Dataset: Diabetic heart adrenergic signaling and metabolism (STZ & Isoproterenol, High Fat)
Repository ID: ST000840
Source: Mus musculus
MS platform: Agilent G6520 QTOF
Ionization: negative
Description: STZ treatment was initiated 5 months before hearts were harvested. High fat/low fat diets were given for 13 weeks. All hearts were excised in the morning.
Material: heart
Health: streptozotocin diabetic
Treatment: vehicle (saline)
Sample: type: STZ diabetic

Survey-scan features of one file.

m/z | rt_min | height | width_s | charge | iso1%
1154.706 | 3.28 | 1.3e3 | 8 | 1 | 82
283.016 | 3.30 | 1.3e3 | 20 | - | -
862.524 | 3.31 | 3.2e3 | 43 | - | -
406.141 | 3.31 | 2.6e3 | 57 | 1 | 43
184.008 | 3.31 | 2.5e3 | 14 | - | -
110.028 | 3.31 | 1.2e3 | 19 | - | -
370.116 | 3.31 | 9.7e2 | 4 | - | -
778.516 | 3.31 | 9.5e2 | 16 | - | -
359.105 | 3.31 | 8.7e2 | 14 | - | -
369.107 | 3.33 | 3.9e3 | 13 | 1 | 21
197.018 | 3.33 | 1.2e3 | 11 | - | -
434.219 | 3.35 | 2.5e3 | 12 | 1 | 35
1140.692 | 3.35 | 2.2e3 | 9 | 1 | 71
418.281 | 3.35 | 1.2e3 | 11 | - | -
120.031 | 3.35 | 9.9e2 | 87 | - | -
479.303 | 3.36 | 1.4e3 | 10 | - | -
271.089 | 3.36 | 1.3e3 | 27 | - | -
858.500 | 3.36 | 1.1e3 | 19 | 1 | 52
410.216 | 3.36 | 8.8e2 | 8 | - | -
337.166 | 3.36 | 8.4e2 | 9 | - | -
151.052 | 3.38 | 2.4e3 | 55 | - | -
285.085 | 3.38 | 2.1e3 | 32 | 1 | 25
355.095 | 3.38 | 9.7e2 | 14 | - | -
902.548 | 3.40 | 1.3e3 | 39 | - | -
359.103 | 3.40 | 1.2e3 | 25 | - | -
1126.673 | 3.40 | 8.3e2 | 8 | - | -
323.154 | 3.41 | 2.0e3 | 12 | - | -
157.113 | 3.41 | 9.7e2 | 46 | - | -
679.521 | 3.41 | 8.6e2 | 35 | 1 | 50
445.349 | 3.43 | 2.7e3 | 25 | - | -
861.518 | 3.43 | 2.7e3 | 28 | - | -
826.468 | 3.43 | 8.7e2 | 9 | - | -
242.066 | 3.45 | 2.8e3 | 40 | - | -
275.155 | 3.45 | 2.7e3 | 11 | - | -
828.513 | 3.45 | 2.7e3 | 48 | - | -
399.238 | 3.45 | 1.9e3 | 10 | - | -
744.490 | 3.45 | 1.8e3 | 9 | - | -
225.064 | 3.45 | 1.6e3 | 12 | - | -
222.086 | 3.46 | 2.5e3 | 51 | - | -
606.556 | 3.46 | 8.3e2 | 52 | - | -
243.058 | 3.48 | 1.5e3 | 9 | - | -
901.547 | 3.50 | 3.4e3 | 26 | - | -
875.533 | 3.50 | 2.7e3 | 35 | - | -
588.408 | 3.50 | 1.7e3 | 18 | 1 | 44
829.517 | 3.50 | 1.6e3 | 33 | - | -
602.290 | 3.50 | 1.4e3 | 10 | - | -
212.076 | 3.51 | 1.3e3 | 16 | - | -
946.500 | 3.51 | 1.2e3 | 25 | 1 | 56
351.238 | 3.51 | 1.2e3 | 11 | - | -
443.251 | 3.51 | 9.8e2 | 11 | - | -
893.537 | 3.51 | 8.6e2 | 17 | - | -
283.124 | 3.53 | 2.4e3 | 11 | - | -
381.264 | 3.53 | 1.8e3 | 11 | - | -
449.323 | 3.53 | 1.0e3 | 10 | - | -
422.212 | 3.53 | 9.7e2 | 6 | - | -
874.530 | 3.55 | 4.8e3 | 35 | - | -
922.461 | 3.55 | 2.5e3 | 42 | 1 | 60
309.140 | 3.55 | 2.1e3 | 16 | - | -
959.940 | 3.55 | 1.2e3 | 52 | - | -
858.510 | 3.55 | 9.6e2 | 8 | - | -
462.290 | 3.55 | 8.8e2 | 4 | - | -
258.062 | 3.56 | 2.0e3 | 34 | - | -
986.565 | 3.56 | 1.9e3 | 23 | 1 | 54
384.205 | 3.56 | 1.0e3 | 14 | - | -
806.208 | 3.56 | 9.0e2 | 8 | - | -
744.501 | 3.58 | 1.9e3 | 9 | - | -
243.052 | 3.58 | 1.4e3 | 8 | - | -
825.514 | 3.58 | 1.1e3 | 18 | - | -
384.279 | 3.58 | 1.1e3 | 5 | - | -
960.614 | 3.58 | 9.3e2 | 25 | - | -
383.278 | 3.61 | 2.3e3 | 14 | - | -
391.255 | 3.61 | 1.5e3 | 6 | - | -
283.017 | 3.61 | 1.3e3 | 20 | - | -
209.073 | 3.61 | 1.1e3 | 9 | - | -
877.534 | 3.61 | 8.7e2 | 7 | - | -
733.373 | 3.63 | 1.9e3 | 17 | - | -
791.493 | 3.65 | 2.7e3 | 7 | - | -
249.171 | 3.65 | 1.4e3 | 7 | - | -
959.612 | 3.65 | 1.3e3 | 29 | - | -
212.079 | 3.65 | 1.2e3 | 17 | - | -
343.249 | 3.66 | 4.4e3 | 16 | 1 | 38
114.023 | 3.66 | 3.7e3 | 33 | - | -
385.288 | 3.66 | 1.5e3 | 16 | - | -
121.095 | 3.66 | 1.3e3 | 17 | - | -
125.018 | 3.66 | 1.3e3 | 26 | - | -
794.516 | 3.66 | 9.7e2 | 6 | - | -
341.234 | 3.68 | 2.3e3 | 8 | - | -
339.097 | 3.68 | 1.1e3 | 14 | - | -
192.175 | 3.68 | 8.4e2 | 5 | - | -
761.552 | 3.70 | 3.6e3 | 23 | - | -
135.110 | 3.70 | 3.1e3 | 19 | - | -
249.174 | 3.70 | 2.1e3 | 18 | - | -
851.534 | 3.70 | 1.7e3 | 26 | - | -
734.378 | 3.70 | 1.5e3 | 16 | - | -
495.233 | 3.70 | 1.5e3 | 18 | - | -
735.383 | 3.70 | 1.2e3 | 15 | - | -
433.252 | 3.70 | 9.7e2 | 12 | - | -
410.130 | 3.70 | 9.2e2 | 35 | - | -
590.424 | 3.71 | 2.5e3 | 23 | 1 | 45
147.110 | 3.71 | 1.4e3 | 15 | - | -
435.270 | 3.71 | 1.3e3 | 14 | - | -
914.551 | 3.71 | 1.1e3 | 24 | - | -
925.470 | 3.71 | 1.1e3 | 38 | 1 | 69
1118.755 | 3.71 | 1.0e3 | 17 | - | -
893.535 | 3.71 | 9.1e2 | 13 | - | -
443.124 | 3.71 | 8.8e2 | 18 | - | -
826.493 | 3.73 | 2.5e3 | 31 | 1 | 55
395.205 | 3.73 | 2.3e3 | 19 | 1 | 28
762.542 | 3.73 | 2.1e3 | 13 | - | -
763.535 | 3.73 | 1.6e3 | 15 | - | -
161.124 | 3.73 | 1.5e3 | 13 | - | -
642.523 | 3.73 | 1.0e3 | 10 | - | -
167.099 | 3.73 | 9.5e2 | 17 | - | -
211.071 | 3.73 | 9.3e2 | 12 | - | -
872.560 | 3.73 | 9.3e2 | 22 | - | -
170.070 | 3.73 | 8.9e2 | 18 | - | -
175.139 | 3.74 | 3.7e3 | 16 | - | -
193.113 | 3.74 | 2.4e3 | 18 | - | -
411.218 | 3.74 | 2.3e3 | 9 | - | -
349.205 | 3.74 | 2.1e3 | 8 | - | -
256.209 | 3.74 | 1.9e3 | 8 | - | -
219.128 | 3.74 | 1.9e3 | 18 | - | -
258.063 | 3.74 | 1.5e3 | 16 | - | -
149.124 | 3.74 | 1.4e3 | 17 | - | -
687.518 | 3.74 | 1.4e3 | 23 | 1 | 51
423.231 | 3.74 | 1.3e3 | 19 | - | -
312.152 | 3.74 | 1.1e3 | 9 | - | -
345.253 | 3.74 | 1.1e3 | 6 | - | -
163.066 | 3.74 | 1.1e3 | 21 | - | -
107.080 | 3.74 | 9.6e2 | 19 | - | -
425.200 | 3.74 | 8.9e2 | 13 | - | -
558.308 | 3.74 | 8.8e2 | 22 | - | -
93.065 | 3.74 | 8.6e2 | 6 | - | -
229.185 | 3.76 | 4.2e3 | 17 | 1 | 23
677.432 | 3.76 | 4.2e3 | 11 | 1 | 51
737.510 | 3.76 | 3.9e3 | 37 | - | -
326.202 | 3.76 | 2.9e3 | 14 | - | -
397.217 | 3.76 | 1.8e3 | 6 | - | -
681.461 | 3.76 | 1.2e3 | 12 | - | -
163.140 | 3.76 | 1.0e3 | 16 | - | -
221.143 | 3.76 | 8.9e2 | 17 | - | -
679.447 | 3.78 | 2.6e3 | 12 | 1 | 56
401.155 | 3.78 | 1.6e3 | 16 | - | -
337.085 | 3.78 | 1.5e3 | 11 | - | -
153.083 | 3.78 | 1.5e3 | 16 | - | -
474.343 | 3.78 | 1.1e3 | 15 | - | -
479.161 | 3.78 | 1.0e3 | 17 | - | -
740.508 | 3.78 | 1.0e3 | 20 | - | -
149.040 | 3.78 | 9.8e2 | 10 | - | -
403.157 | 3.78 | 9.4e2 | 13 | - | -
1119.752 | 3.78 | 8.3e2 | 12 | - | -
539.261 | 3.79 | 3.8e3 | 23 | - | -
177.155 | 3.79 | 2.2e3 | 21 | - | -
1029.766 | 3.79 | 2.1e3 | 15 | 1 | 66
653.434 | 3.79 | 1.8e3 | 12 | 1 | 48
422.219 | 3.79 | 1.5e3 | 24 | - | -
1115.808 | 3.79 | 1.2e3 | 18 | - | -
188.037 | 3.79 | 1.0e3 | 17 | - | -
205.042 | 3.79 | 8.6e2 | 5 | - | -
407.242 | 3.81 | 2.7e3 | 15 | - | -
243.053 | 3.81 | 1.8e3 | 30 | - | -
313.204 | 3.81 | 1.7e3 | 11 | - | -
389.194 | 3.81 | 1.5e3 | 16 | - | -
825.527 | 3.81 | 1.4e3 | 21 | - | -
560.416 | 3.81 | 1.3e3 | 17 | - | -
295.124 | 3.81 | 1.1e3 | 8 | - | -
231.200 | 3.83 | 2.4e3 | 19 | - | -
738.511 | 3.83 | 2.1e3 | 39 | - | -
739.509 | 3.83 | 1.8e3 | 39 | - | -
397.219 | 3.83 | 1.7e3 | 11 | - | -
436.270 | 3.83 | 1.3e3 | 16 | - | -
655.448 | 3.83 | 1.1e3 | 11 | - | -
629.433 | 3.84 | 2.4e3 | 12 | 1 | 52
319.247 | 3.84 | 2.3e3 | 14 | - | -
631.448 | 3.84 | 1.8e3 | 11 | 1 | 65
540.264 | 3.84 | 1.2e3 | 6 | - | -
465.113 | 3.84 | 1.0e3 | 8 | - | -
182.066 | 3.84 | 9.7e2 | 40 | - | -
868.504 | 3.86 | 4.3e3 | 45 | - | -
877.548 | 3.86 | 1.1e3 | 18 | - | -
198.997 | 3.88 | 2.1e3 | 12 | - | -
603.426 | 3.88 | 2.1e3 | 26 | - | -
361.289 | 3.88 | 1.6e3 | 14 | - | -
299.241 | 3.88 | 1.3e3 | 11 | - | -
1116.808 | 3.88 | 1.3e3 | 14 | - | -
515.268 | 3.88 | 1.0e3 | 7 | - | -
146.074 | 3.89 | 9.9e2 | 15 | - | -
1107.746 | 3.89 | 8.3e2 | 13 | - | -
490.325 | 3.89 | 8.3e2 | 6 | - | -
1134.770 | 3.91 | 4.1e3 | 20 | 1 | 59
487.306 | 3.91 | 1.9e3 | 13 | - | -
1005.768 | 3.91 | 1.3e3 | 9 | - | -
764.502 | 3.91 | 1.1e3 | 11 | - | -
781.536 | 3.91 | 1.1e3 | 6 | - | -
1130.743 | 3.93 | 1.2e3 | 16 | - | -
1091.809 | 3.93 | 1.2e3 | 9 | - | -
796.511 | 3.93 | 1.1e3 | 13 | - | -
807.970 | 3.93 | 1.0e3 | 7 | - | -
340.195 | 3.94 | 2.0e3 | 14 | - | -
763.511 | 3.94 | 1.8e3 | 14 | - | -
341.199 | 3.96 | 4.2e3 | 20 | - | -
848.537 | 3.96 | 2.5e3 | 33 | - | -
486.296 | 3.96 | 2.0e3 | 18 | - | -
846.575 | 3.98 | 1.5e3 | 4 | - | -
321.230 | 3.99 | 4.8e3 | 13 | - | -
291.219 | 3.99 | 2.6e3 | 12 | - | -
378.224 | 3.99 | 1.8e3 | 10 | - | -
324.282 | 3.99 | 1.7e3 | 16 | - | -
289.205 | 4.01 | 3.5e3 | 20 | - | -
762.491 | 4.01 | 2.9e3 | 18 | - | -
945.604 | 4.01 | 1.8e3 | 16 | - | -
800.519 | 4.01 | 1.7e3 | 37 | - | -
489.325 | 4.03 | 3.4e3 | 17 | - | -
1063.782 | 4.03 | 3.2e3 | 8 | - | -
795.494 | 4.03 | 2.9e3 | 30 | - | -
345.232 | 4.03 | 2.3e3 | 12 | - | -
984.786 | 4.03 | 2.0e3 | 16 | - | -
849.539 | 4.03 | 1.6e3 | 14 | - | -
1106.746 | 4.03 | 1.6e3 | 19 | - | -
71.010 | 4.04 | 3.3e3 | 39 | - | -
107.029 | 4.04 | 2.4e3 | 22 | - | -
887.537 | 4.04 | 2.4e3 | 30 | - | -
869.506 | 4.04 | 2.3e3 | 38 | - | -
547.150 | 4.04 | 2.1e3 | 24 | - | -
318.995 | 4.04 | 1.9e3 | 22 | - | -
701.509 | 4.04 | 1.7e3 | 24 | - | -
824.529 | 4.06 | 2.6e3 | 50 | - | -
1094.792 | 4.06 | 1.6e3 | 16 | - | -
834.486 | 4.08 | 4.2e3 | 32 | - | -
1067.812 | 4.08 | 3.6e3 | 16 | 1 | 93
420.292 | 4.08 | 1.7e3 | 17 | - | -
617.446 | 4.08 | 1.6e3 | 24 | - | -
373.221 | 4.09 | 2.8e3 | 21 | - | -
347.211 | 4.09 | 2.6e3 | 20 | - | -
491.290 | 4.09 | 2.3e3 | 20 | - | -
325.175 | 4.09 | 2.0e3 | 6 | - | -
642.532 | 4.09 | 1.7e3 | 30 | - | -
796.509 | 4.09 | 1.4e3 | 8 | - | -
700.506 | 4.11 | 3.8e3 | 18 | - | -
780.530 | 4.11 | 2.9e3 | 26 | 1 | 56
1058.747 | 4.11 | 2.7e3 | 20 | 1 | 69
1092.813 | 4.11 | 1.9e3 | 9 | 1 | 81
1096.779 | 4.11 | 1.7e3 | 19 | - | -
149.037 | 4.11 | 1.7e3 | 32 | - | -
418.279 | 4.13 | 4.5e3 | 17 | - | -
1064.789 | 4.13 | 3.4e3 | 15 | - | -
785.469 | 4.13 | 3.3e3 | 40 | - | -
261.211 | 4.13 | 3.0e3 | 18 | - | -
1070.772 | 4.13 | 2.7e3 | 19 | 1 | 64
812.515 | 4.13 | 2.4e3 | 27 | - | -
810.485 | 4.13 | 2.4e3 | 17 | - | -
311.153 | 4.13 | 2.1e3 | 12 | - | -
985.795 | 4.13 | 1.9e3 | 11 | - | -
1065.807 | 4.13 | 1.8e3 | 12 | - | -
685.374 | 4.13 | 1.6e3 | 30 | - | -
1034.747 | 4.13 | 1.6e3 | 12 | - | -
835.490 | 4.14 | 2.4e3 | 27 | - | -
131.027 | 4.14 | 2.2e3 | 34 | - | -
597.408 | 4.14 | 2.0e3 | 14 | - | -
788.507 | 4.14 | 1.9e3 | 29 | - | -
616.443 | 4.16 | 4.1e3 | 24 | - | -
363.312 | 4.16 | 3.7e3 | 16 | - | -
379.232 | 4.16 | 3.3e3 | 17 | - | -
101.018 | 4.16 | 3.2e3 | 48 | - | -
826.510 | 4.16 | 2.3e3 | 25 | - | -
579.420 | 4.16 | 2.3e3 | 7 | - | -
852.526 | 4.16 | 2.0e3 | 52 | - | -
559.448 | 4.16 | 1.7e3 | 7 | - | -
609.352 | 4.16 | 1.6e3 | 11 | - | -
557.435 | 4.18 | 4.6e3 | 10 | 1 | 39
333.195 | 4.18 | 1.8e3 | 9 | - | -
202.992 | 4.18 | 1.5e3 | 6 | - | -
436.279 | 4.19 | 4.7e3 | 14 | 1 | 29
618.455 | 4.19 | 4.2e3 | 41 | 1 | 43
1082.748 | 4.19 | 3.6e3 | 12 | 1 | 68
365.234 | 4.19 | 1.3e3 | 7 | - | -
1036.762 | 4.21 | 3.4e3 | 12 | 1 | 61
1198.186 | 4.21 | 1.8e3 | 8 | - | -
811.491 | 4.21 | 1.2e3 | 8 | - | -
433.265 | 4.23 | 2.2e3 | 8 | - | -
533.435 | 4.23 | 1.8e3 | 4 | - | -
475.274 | 4.23 | 1.5e3 | 9 | - | -
394.278 | 4.23 | 1.4e3 | 7 | - | -
537.298 | 4.23 | 1.2e3 | 11 | - | -
85.024 | 4.24 | 4.4e3 | 69 | - | -
850.531 | 4.24 | 4.3e3 | 52 | 1 | 57
876.547 | 4.24 | 4.0e3 | 24 | - | -
239.119 | 4.24 | 1.7e3 | 8 | - | -
431.248 | 4.24 | 1.3e3 | 6 | - | -
845.503 | 4.24 | 1.2e3 | 18 | - | -
1174.184 | 4.24 | 1.2e3 | 7 | - | -
897.603 | 4.24 | 1.0e3 | 17 | - | -
945.599 | 4.24 | 9.6e2 | 9 | - | -
467.300 | 4.26 | 2.7e3 | 9 | - | -
263.190 | 4.26 | 2.7e3 | 7 | - | -
174.021 | 4.26 | 2.2e3 | 28 | - | -
205.186 | 4.26 | 9.3e2 | 5 | - | -
557.267 | 4.28 | 4.0e3 | 13 | - | -
352.314 | 4.28 | 1.5e3 | 5 | - | -
661.373 | 4.28 | 1.4e3 | 8 | - | -
900.494 | 4.28 | 1.4e3 | 4 | - | -
891.551 | 4.28 | 1.2e3 | 5 | - | -
318.204 | 4.28 | 1.1e3 | 10 | - | -
535.286 | 4.29 | 4.2e3 | 13 | 1 | 37
271.103 | 4.29 | 3.0e3 | 10 | - | -
198.064 | 4.29 | 2.5e3 | 26 | - | -
877.550 | 4.29 | 2.2e3 | 18 | 1 | 48
176.031 | 4.29 | 1.4e3 | 13 | - | -
95.008 | 4.31 | 2.5e3 | 71 | - | -
210.065 | 4.31 | 1.6e3 | 14 | - | -
599.211 | 4.33 | 2.2e3 | 143 | 1 | 54
156.056 | 4.33 | 1.8e3 | 27 | - | -
533.270 | 4.33 | 1.6e3 | 16 | - | -
332.254 | 4.33 | 1.1e3 | 22 | - | -
479.156 | 4.33 | 1.1e3 | 30 | - | -
271.216 | 4.34 | 3.8e3 | 10 | - | -
359.102 | 4.34 | 1.0e3 | 13 | - | -
567.232 | 4.34 | 1.0e3 | 12 | - | -
367.260 | 4.34 | 9.1e2 | 5 | - | -
512.289 | 4.36 | 2.8e3 | 18 | - | -
1148.170 | 4.36 | 9.3e2 | 12 | - | -
255.123 | 4.37 | 3.3e3 | 15 | - | -
146.074 | 4.37 | 1.2e3 | 28 | - | -
118.070 | 4.39 | 3.1e3 | 31 | - | -
299.241 | 4.39 | 1.9e3 | 10 | - | -
555.136 | 4.39 | 1.3e3 | 18 | - | -
801.484 | 4.39 | 1.1e3 | 31 | - | -
235.157 | 4.39 | 8.4e2 | 17 | - | -
413.275 | 4.39 | 8.2e2 | 13 | - | -
109.023 | 4.41 | 4.8e3 | 9 | - | -
237.175 | 4.41 | 3.0e3 | 8 | 1 | 22
406.141 | 4.41 | 2.9e3 | 156 | - | -
120.031 | 4.41 | 1.0e3 | 64 | - | -
531.255 | 4.42 | 2.6e3 | 17 | 1 | 41
285.086 | 4.42 | 2.5e3 | 11 | 1 | 22
407.141 | 4.42 | 1.3e3 | 49 | - | -
971.564 | 4.42 | 9.2e2 | 25 | - | -
211.069 | 4.44 | 2.2e3 | 160 | - | -
233.144 | 4.44 | 1.6e3 | 12 | - | -
359.208 | 4.46 | 2.5e3 | 24 | - | -
224.054 | 4.46 | 1.5e3 | 16 | - | -
124.001 | 4.46 | 1.5e3 | 32 | - | -
525.261 | 4.46 | 9.1e2 | 6 | - | -
212.062 | 4.46 | 9.1e2 | 6 | - | -
1037.042 | 4.47 | 1.8e3 | 32 | - | -
959.587 | 4.47 | 8.3e2 | 22 | 1 | 69
299.188 | 4.51 | 2.4e3 | 10 | - | -
307.248 | 4.51 | 2.4e3 | 8 | - | -
145.993 | 4.51 | 2.4e3 | 82 | - | -
923.608 | 4.51 | 1.5e3 | 30 | 1 | 36
168.012 | 4.51 | 9.9e2 | 8 | - | -
170.003 | 4.51 | 9.6e2 | 12 | - | -
305.080 | 4.51 | 8.1e2 | 13 | - | -
341.060 | 4.52 | 3.1e3 | 46 | 1 | 14
677.513 | 4.52 | 9.0e2 | 35 | - | -
898.461 | 4.54 | 3.0e3 | 69 | - | -
265.170 | 4.54 | 1.9e3 | 15 | - | -
409.290 | 4.54 | 1.3e3 | 17 | 1 | 38
365.223 | 4.54 | 1.0e3 | 7 | - | -
877.543 | 4.54 | 1.0e3 | 7 | - | -
746.462 | 4.54 | 8.8e2 | 10 | - | -
190.008 | 4.56 | 4.0e3 | 79 | - | -
269.115 | 4.56 | 3.4e3 | 21 | - | -
465.143 | 4.56 | 1.2e3 | 27 | - | -
505.238 | 4.56 | 8.5e2 | 15 | - | -
344.119 | 4.57 | 1.2e3 | 25 | - | -
211.159 | 4.57 | 1.0e3 | 20 | - | -
168.014 | 4.59 | 1.0e3 | 37 | - | -
172.949 | 4.59 | 8.3e2 | 17 | - | -
221.143 | 4.61 | 3.4e3 | 17 | - | -
288.073 | 4.61 | 1.3e3 | 7 | - | -
357.032 | 4.61 | 8.7e2 | 17 | - | -
299.244 | 4.62 | 4.1e3 | 16 | - | -
899.465 | 4.62 | 1.7e3 | 68 | - | -
355.233 | 4.62 | 1.1e3 | 12 | - | -
297.136 | 4.62 | 1.0e3 | 5 | - | -
902.464 | 4.62 | 8.6e2 | 50 | - | -
407.276 | 4.64 | 1.8e3 | 19 | - | -
385.245 | 4.64 | 1.5e3 | 17 | - | -
285.089 | 4.66 | 2.6e3 | 135 | - | -
900.463 | 4.66 | 2.2e3 | 57 | - | -
283.018 | 4.67 | 1.6e3 | 30 | - | -
343.057 | 4.67 | 1.2e3 | 23 | - | -
171.126 | 4.67 | 1.0e3 | 7 | - | -
335.210 | 4.69 | 1.1e3 | 23 | - | -
994.553 | 4.71 | 1.8e3 | 57 | - | -
313.225 | 4.71 | 8.9e2 | 14 | - | -
288.070 | 4.72 | 2.5e3 | 24 | - | -
89.037 | 4.72 | 2.5e3 | 51 | - | -
306.237 | 4.72 | 1.2e3 | 33 | - | -
153.012 | 4.74 | 4.0e3 | 9 | - | -
189.014 | 4.74 | 1.0e3 | 22 | - | -
901.466 | 4.76 | 1.3e3 | 62 | - | -
752.523 | 4.76 | 1.1e3 | 8 | - | -
109.023 | 4.76 | 8.7e2 | 9 | - | -
806.528 | 4.77 | 9.3e2 | 18 | - | -
147.037 | 4.79 | 2.8e3 | 29 | - | -
112.979 | 4.79 | 9.0e2 | 17 | - | -
778.523 | 4.79 | 8.8e2 | 8 | - | -
993.551 | 4.81 | 3.1e3 | 60 | - | -
